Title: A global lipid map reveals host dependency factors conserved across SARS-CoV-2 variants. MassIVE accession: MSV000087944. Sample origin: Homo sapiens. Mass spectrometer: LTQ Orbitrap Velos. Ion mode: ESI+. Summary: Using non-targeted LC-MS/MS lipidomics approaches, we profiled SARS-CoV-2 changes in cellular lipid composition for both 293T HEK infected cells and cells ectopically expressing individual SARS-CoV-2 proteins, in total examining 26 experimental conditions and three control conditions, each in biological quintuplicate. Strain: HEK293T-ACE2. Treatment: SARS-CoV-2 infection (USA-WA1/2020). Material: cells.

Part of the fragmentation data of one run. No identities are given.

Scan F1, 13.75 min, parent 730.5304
(184.074 999)
(185.078 249)
(186.078 124)
(125.000 15)
(730.526 10)

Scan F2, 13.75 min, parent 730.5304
(184.005 999)
(184.987 307)
(185.980 125)

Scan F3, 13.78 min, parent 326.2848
(326.286 999)
(326.376 184)
(325.274 133)
(326.342 118)
(326.192 48)
(325.311 24)

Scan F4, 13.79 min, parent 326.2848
(308.288 999)
(309.233 440)
(284.316 405)
(227.224 361)
(291.110 254)
(228.152 213)
(298.157 201)
(269.304 188)
(192.112 176)
(241.120 163)
(145.085 156)
(135.174 144)
(235.226 128)
(280.297 121)

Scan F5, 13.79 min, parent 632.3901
(105.070 999)
(117.070 155)
(131.086 70)
(91.054 12)

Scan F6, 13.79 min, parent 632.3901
(235.056 999)
(130.965 514)
(509.236 363)
(405.192 175)
(613.561 157)
(225.178 150)
(209.029 146)
(301.090 140)
(313.131 132)
(311.110 117)
(251.037 116)
(193.049 101)
(589.408 98)
(207.008 91)

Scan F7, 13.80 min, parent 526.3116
(105.070 999)
(391.207 934)
(287.144 140)
(285.128 30)
(208.026 28)
(403.209 27)
(133.086 22)
(103.055 14)
(465.332 12)

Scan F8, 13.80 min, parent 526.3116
(391.210 999)
(403.213 619)
(287.122 566)
(509.298 198)
(405.168 93)
(508.654 79)
(327.178 77)
(391.868 41)
(299.171 18)
(285.214 17)
(404.007 16)
(223.134 14)
(507.561 13)

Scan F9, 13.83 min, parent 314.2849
(313.330 999)
(314.285 241)
(314.333 160)
(313.272 32)
(314.193 20)
(313.361 19)
(313.376 11)

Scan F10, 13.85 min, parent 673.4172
(387.283 999)
(269.265 109)
(655.266 87)
(549.520 86)
(656.123 77)
(184.806 70)
(614.528 70)
(389.221 62)
(199.140 60)
(367.386 55)
(203.096 51)
(313.353 44)
(615.508 41)
(371.073 37)

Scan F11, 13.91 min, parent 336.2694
(336.270 999)
(335.257 138)
(335.343 65)
(336.176 30)
(336.240 19)
(336.345 17)
(336.083 9)
(336.209 6)

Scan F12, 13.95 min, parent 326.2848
(326.286 999)
(326.379 186)
(325.274 125)
(326.193 43)
(326.335 17)
(326.315 17)
(326.101 6)
(325.180 5)

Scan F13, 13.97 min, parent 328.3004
(328.301 999)
(327.289 497)
(328.207 224)
(327.383 91)
(328.176 31)
(328.084 16)
(328.385 13)
(328.116 10)
(327.195 7)

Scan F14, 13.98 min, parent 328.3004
(311.268 999)
(310.316 598)
(320.003 400)
(184.131 297)
(293.206 290)
(117.128 280)
(282.355 276)
(148.096 227)
(286.270 226)
(253.136 159)
(169.220 140)
(300.218 135)
(266.209 103)
(299.240 100)

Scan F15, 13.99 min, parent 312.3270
(312.329 999)
(312.365 495)
(312.271 450)
(312.179 32)
(311.259 31)
(311.297 25)
(312.240 12)
(312.085 10)
(311.354 10)

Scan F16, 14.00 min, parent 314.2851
(314.285 999)
(313.330 208)
(313.367 143)
(313.275 109)
(314.193 76)
(314.337 34)
(314.371 21)
(314.100 13)
(314.310 13)
(314.160 10)

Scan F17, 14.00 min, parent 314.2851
(296.327 999)
(297.288 992)
(142.116 195)
(159.006 115)
(272.969 110)
(99.995 102)
(214.154 102)
(251.128 100)
(270.217 99)
(255.870 99)
(261.029 80)
(271.913 78)
(194.896 77)
(95.054 75)

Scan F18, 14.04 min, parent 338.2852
(321.317 999)
(303.266 575)
(256.287 179)
(254.253 79)
(226.236 68)
(282.259 59)
(268.296 56)
(212.197 47)
(240.231 44)
(156.013 43)
(320.335 41)
(184.098 38)
(191.188 35)
(97.124 33)

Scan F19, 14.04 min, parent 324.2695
(306.258 999)
(307.246 801)
(242.223 362)
(266.178 304)
(200.192 280)
(288.308 277)
(289.163 266)
(226.140 229)
(240.289 199)
(212.810 183)
(228.238 179)
(262.935 177)
(264.160 159)
(279.338 132)

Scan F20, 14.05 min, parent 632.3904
(235.039 999)
(614.476 827)
(130.970 687)
(613.589 496)
(209.066 334)
(339.122 332)
(509.208 315)
(405.279 247)
(311.158 206)
(197.046 171)
(301.102 166)
(251.074 140)
(184.015 133)
(207.109 122)

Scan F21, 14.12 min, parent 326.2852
(326.285 999)
(326.379 177)
(325.273 96)
(326.193 48)
(326.260 18)
(326.229 15)
(326.103 7)
(325.179 5)

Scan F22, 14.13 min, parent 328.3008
(328.301 999)
(327.289 434)
(328.207 185)
(327.382 75)
(328.176 29)
(328.114 14)
(328.082 9)
(328.384 9)
(327.194 6)

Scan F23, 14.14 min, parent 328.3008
(311.204 999)
(310.258 664)
(286.232 387)
(234.015 214)
(254.301 153)
(271.213 147)
(131.121 117)
(292.058 106)
(252.136 96)
(114.089 79)
(321.118 73)
(300.221 71)
(246.172 66)
(75.101 66)

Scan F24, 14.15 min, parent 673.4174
(387.306 999)
(655.536 864)
(579.367 401)
(365.407 356)
(614.805 322)
(157.201 305)
(615.573 264)
(656.480 225)
(312.105 203)
(595.267 194)
(353.416 193)
(289.249 192)
(363.379 191)
(459.387 181)

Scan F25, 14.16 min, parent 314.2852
(296.243 999)
(297.258 450)
(269.191 239)
(305.160 158)
(268.257 145)
(286.299 138)
(279.208 137)
(272.069 131)
(258.120 125)
(148.966 97)
(261.133 92)
(255.994 89)
(186.993 76)
(254.238 70)

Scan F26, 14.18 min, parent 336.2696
(336.270 999)
(335.257 142)
(335.343 51)
(336.176 37)
(336.238 25)
(336.085 14)
(336.345 10)

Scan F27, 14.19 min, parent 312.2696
(312.270 999)
(312.326 599)
(312.363 312)
(312.177 97)
(311.256 71)
(311.295 34)
(312.084 26)
(312.000 7)
(312.141 5)

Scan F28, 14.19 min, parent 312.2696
(295.298 999)
(270.210 564)
(277.298 378)
(284.348 298)
(267.138 218)
(156.095 188)
(135.142 180)
(238.203 168)
(266.200 163)
(304.182 158)
(225.107 121)
(254.180 120)
(252.302 118)
(265.268 114)

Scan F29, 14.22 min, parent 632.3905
(235.048 999)
(614.515 912)
(131.039 814)
(613.529 630)
(283.180 616)
(209.008 511)
(509.282 464)
(227.224 377)
(339.092 337)
(251.174 331)
(207.066 328)
(405.220 298)
(307.236 270)
(301.193 248)

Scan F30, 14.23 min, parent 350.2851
(218.137 999)
(171.079 903)
(333.390 57)
(332.222 57)
(115.070 51)
(217.126 47)
(143.135 44)
(144.158 43)
(290.153 37)
(169.973 32)
(240.199 26)
(305.245 25)
(308.095 22)
(223.025 18)

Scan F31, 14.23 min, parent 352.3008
(352.301 999)
(270.280 53)
(171.120 6)

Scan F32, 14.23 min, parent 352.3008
(270.283 999)
(335.329 154)
(218.081 111)
(171.189 109)
(173.179 103)
(292.245 95)
(172.114 88)
(334.270 87)
(219.127 45)
(323.126 35)
(241.276 35)
(197.183 31)
(294.109 31)
(160.131 27)

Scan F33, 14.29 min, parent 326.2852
(326.286 999)
(326.379 163)
(325.274 91)
(325.312 82)
(326.193 48)
(326.110 7)
(326.228 6)

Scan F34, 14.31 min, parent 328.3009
(328.301 999)
(327.289 378)
(328.208 149)
(327.382 69)
(328.177 19)
(328.371 17)
(328.112 10)
(328.358 8)
(328.081 8)
(327.321 8)
(327.198 7)
(328.333 7)
(327.346 5)

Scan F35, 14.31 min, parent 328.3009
(311.268 999)
(310.332 893)
(117.077 550)
(253.016 279)
(254.196 213)
(283.329 210)
(272.312 191)
(312.272 187)
(235.167 185)
(300.233 174)
(167.107 165)
(271.023 161)
(174.106 145)
(282.329 142)

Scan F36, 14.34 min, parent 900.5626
(882.721 999)
(900.570 885)
(786.208 817)
(883.491 567)
(485.786 369)
(784.589 363)
(639.600 331)
(854.398 302)
(421.171 300)
(620.370 278)
(777.431 276)
(753.765 271)
(269.179 268)
(842.709 260)

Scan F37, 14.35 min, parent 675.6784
(184.074 999)
(185.078 268)
(186.079 130)
(564.344 66)
(511.852 61)
(315.906 58)
(503.591 47)
(92.962 46)
(666.952 44)
(388.213 43)
(229.079 42)
(314.808 41)
(591.389 41)
(666.240 41)

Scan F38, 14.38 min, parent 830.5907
(184.074 999)
(207.999 259)
(255.233 152)
(283.265 136)
(645.485 83)
(757.962 76)
(659.933 76)
(600.692 58)
(692.254 56)
(285.253 53)
(573.918 52)
(365.207 52)
(118.904 52)
(600.330 51)

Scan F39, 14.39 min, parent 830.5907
(645.521 999)
(743.472 478)
(255.160 468)
(283.276 422)
(183.953 342)
(813.589 256)
(207.957 197)
(732.506 172)
(812.692 148)
(623.617 139)
(772.701 131)
(463.933 87)
(744.676 86)
(311.352 83)

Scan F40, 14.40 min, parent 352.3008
(352.301 999)
(270.282 8)

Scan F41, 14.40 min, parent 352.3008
(270.293 999)
(334.272 503)
(335.307 363)
(220.130 302)
(173.137 220)
(172.071 218)
(307.305 181)
(171.152 177)
(338.241 157)
(293.359 152)
(242.175 145)
(135.124 141)
(317.294 104)
(218.270 101)

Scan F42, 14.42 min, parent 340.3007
(340.301 999)
(304.310 12)
(322.321 11)
(323.324 10)
(97.101 8)
(111.117 6)
(114.092 6)
(305.312 5)
(98.105 5)

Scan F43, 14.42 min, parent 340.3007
(322.292 999)
(304.310 490)
(323.304 292)
(227.169 51)
(111.055 37)
(283.270 37)
(247.167 32)
(109.078 32)
(241.290 32)
(177.181 31)
(256.283 30)
(269.227 29)
(240.298 26)
(280.325 24)

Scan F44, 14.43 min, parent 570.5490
(272.284 999)
(225.193 414)
(254.248 236)
(328.396 162)
(496.576 144)
(371.195 99)
(135.016 77)
(149.150 69)
(514.658 50)
(123.085 49)
(151.138 48)
(163.119 47)
(121.031 37)
(553.454 36)

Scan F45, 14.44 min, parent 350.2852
(218.112 999)
(171.071 770)
(332.322 86)
(143.124 32)
(246.209 31)
(210.014 30)
(268.209 28)
(308.286 28)
(149.121 27)
(333.307 26)
(290.214 24)
(208.107 24)
(294.350 23)
(232.826 22)

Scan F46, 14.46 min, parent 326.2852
(326.286 999)
(326.379 172)
(325.274 89)
(326.192 51)
(326.344 33)

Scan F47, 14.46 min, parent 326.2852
(308.263 999)
(309.213 519)
(284.228 308)
(183.159 276)
(267.220 183)
(194.131 172)
(269.164 110)
(210.224 104)
(268.292 102)
(170.221 101)
(232.056 93)
(227.191 88)
(143.189 84)
(293.289 83)

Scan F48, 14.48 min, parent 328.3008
(328.301 999)
(327.289 333)
(328.208 143)
(327.382 57)
(328.176 19)
(328.329 13)
(328.371 13)
(328.116 12)
(328.361 8)
(328.088 8)
(327.198 7)
(327.347 7)

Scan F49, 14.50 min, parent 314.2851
(314.286 999)
(314.193 100)
(313.274 75)
(313.331 19)
(314.099 18)
(313.367 13)
(314.159 9)
(314.017 7)

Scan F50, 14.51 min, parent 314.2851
(296.340 999)
(297.221 276)
(254.255 224)
(214.198 189)
(156.095 141)
(203.218 130)
(142.066 124)
(258.244 103)
(236.081 101)
(269.229 84)
(283.261 80)
(150.026 74)
(255.088 59)
(241.182 59)

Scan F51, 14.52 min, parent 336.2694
(336.270 999)
(335.258 158)
(335.343 89)
(336.176 41)
(336.347 20)
(336.083 15)
(336.332 12)
(336.143 6)

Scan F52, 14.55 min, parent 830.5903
(283.291 999)
(645.665 569)
(813.354 496)
(255.192 468)
(311.340 240)
(743.522 233)
(227.244 167)
(548.304 147)
(758.229 135)
(623.658 127)
(778.621 117)
(646.585 110)
(771.719 97)
(208.069 87)

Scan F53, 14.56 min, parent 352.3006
(352.301 999)
(351.289 157)
(352.215 46)
(352.356 12)
(351.336 11)
(352.119 5)

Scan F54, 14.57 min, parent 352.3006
(335.402 999)
(218.172 918)
(220.204 881)
(172.148 821)
(173.206 778)
(333.738 685)
(171.154 564)
(310.118 539)
(341.209 382)
(123.005 358)
(254.211 340)
(218.984 328)
(137.179 326)
(240.257 322)

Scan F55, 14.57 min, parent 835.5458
(266.005 999)
(570.549 277)
(168.027 250)
(120.967 93)
(592.532 54)
(95.086 26)
(272.298 24)
(225.222 23)
(401.209 13)
(448.282 13)
(109.101 12)
(121.101 11)

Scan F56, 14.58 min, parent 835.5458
(265.922 999)
(570.509 549)
(690.473 239)
(737.569 170)
(592.554 64)
(546.299 39)
(571.301 14)
(650.523 12)
(266.856 12)
(564.330 11)

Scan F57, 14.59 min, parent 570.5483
(272.225 999)
(225.112 562)
(254.218 264)
(570.543 239)
(328.273 138)
(496.551 125)
(135.020 114)
(149.026 74)
(271.247 66)
(207.157 64)
(137.043 58)
(120.973 50)
(371.196 48)
(123.029 41)

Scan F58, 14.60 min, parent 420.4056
(151.097 999)
(283.345 687)
(366.800 610)
(106.943 595)
(411.184 568)
(188.904 563)
(182.172 548)
(284.138 539)

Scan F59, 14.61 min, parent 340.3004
(340.301 999)
(339.289 256)
(340.208 64)
(339.343 15)
(340.362 13)
(339.202 10)
(340.238 6)

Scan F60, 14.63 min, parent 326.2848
(326.285 999)
(326.378 204)
(325.273 87)
(326.336 47)
(326.192 40)
(326.103 9)
